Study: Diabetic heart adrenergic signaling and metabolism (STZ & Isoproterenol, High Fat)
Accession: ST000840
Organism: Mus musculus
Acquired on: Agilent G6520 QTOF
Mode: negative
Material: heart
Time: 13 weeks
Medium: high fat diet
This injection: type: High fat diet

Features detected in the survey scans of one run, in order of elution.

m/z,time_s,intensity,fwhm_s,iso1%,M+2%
832.486,230,9.2e2,6,-,-
711.914,230,9.1e2,31,-,-
825.521,230,8.8e2,5,-,-
134.887,230,8.4e2,8,-,-
231.197,231,2.7e3,11,-,-
321.239,231,2.5e3,6,-,-
631.443,231,1.7e3,12,-,-
336.282,232,3.8e3,18,-,-
794.509,232,2.0e3,24,-,-
826.499,232,1.1e3,17,-,-
824.533,233,1.9e3,14,-,-
485.288,234,3.9e3,19,33,-
605.432,234,2.4e3,15,55,-
243.050,234,2.2e3,34,-,-
299.245,234,1.3e3,7,-,-
848.548,234,1.1e3,9,-,-
611.475,235,1.5e3,14,-,-
1116.801,235,9.7e2,13,-,-
607.445,236,3.3e3,15,55,-
487.304,236,2.2e3,16,-,-
1090.796,236,1.8e3,24,71,-
1138.796,237,2.1e3,17,65,-
609.459,237,1.8e3,15,-,-
844.507,237,1.4e3,18,-,-
846.550,237,1.3e3,10,-,-
339.298,238,2.1e3,18,-,-
764.487,238,1.3e3,46,-,-
744.513,239,4.3e3,31,-,-
658.548,239,2.1e3,25,-,-
834.485,239,1.4e3,29,-,-
762.492,239,1.3e3,13,-,-
1114.794,240,3.2e3,20,44,-
363.306,240,3.1e3,20,-,-
493.307,240,1.6e3,19,-,-
324.280,240,1.4e3,17,-,-
643.531,240,1.4e3,17,-,-
101.017,240,1.2e3,14,-,-
363.219,241,4.6e3,10,-,-
586.464,241,3.2e3,18,-,-
263.223,241,2.8e3,18,-,-
294.237,241,2.4e3,16,-,-
420.292,241,2.3e3,17,-,-
339.293,241,1.7e3,7,-,-
489.320,241,1.6e3,18,-,-
850.525,241,1.1e3,4,-,-
1068.814,242,3.5e3,19,70,-
800.522,242,2.0e3,37,-,-
316.197,242,1.9e3,10,-,-
824.526,242,1.6e3,5,-,-
616.439,242,1.3e3,24,-,-
687.382,242,1.3e3,22,-,-
784.462,243,3.8e3,30,51,-
802.539,243,2.9e3,27,-,-
845.503,243,2.8e3,19,-,-
376.208,243,2.3e3,20,-,-
736.489,243,1.8e3,19,-,-
493.301,243,1.7e3,14,-,-
318.991,243,1.7e3,40,-,-
822.533,244,3.6e3,44,-,-
418.277,244,3.0e3,16,-,-
587.474,244,2.7e3,16,-,-
1067.804,244,2.6e3,13,-,-
443.111,244,1.7e3,22,-,-
107.039,244,1.5e3,5,-,-
801.508,244,1.2e3,30,-,-
421.287,244,1.1e3,9,-,-
161.035,245,2.4e3,29,-,-
369.101,245,2.2e3,51,-,-
599.420,245,1.9e3,17,-,-
797.497,245,1.5e3,34,-,-
839.521,245,1.5e3,31,-,-
597.407,245,1.4e3,7,-,-
807.546,245,1.1e3,12,-,-
791.506,246,4.9e3,28,-,-
361.217,246,4.3e3,14,31,-
981.764,246,3.7e3,11,78,-
983.777,246,3.5e3,13,63,-
379.228,246,3.5e3,10,-,-
1035.745,246,2.1e3,18,-,-
491.286,246,1.8e3,12,-,-
803.545,246,1.6e3,24,-,-
700.507,246,1.6e3,17,-,-
478.274,246,1.6e3,13,-,-
505.300,246,1.1e3,8,-,-
821.500,247,4.1e3,25,-,-
261.208,247,2.7e3,15,-,-
823.535,247,1.6e3,12,-,-
824.531,247,1.6e3,10,-,-
826.512,247,1.3e3,6,-,-
1066.801,248,3.8e3,16,-,-
236.083,248,2.3e3,9,-,-
457.261,248,1.9e3,10,-,-
1042.801,248,1.5e3,11,-,-
481.295,248,1.4e3,9,-,-
644.532,248,1.1e3,8,-,-
477.285,248,1.1e3,6,-,-
557.431,249,4.9e3,8,41,-
737.504,249,3.0e3,19,50,41
559.445,249,2.7e3,14,-,-
1082.743,249,2.1e3,24,71,-
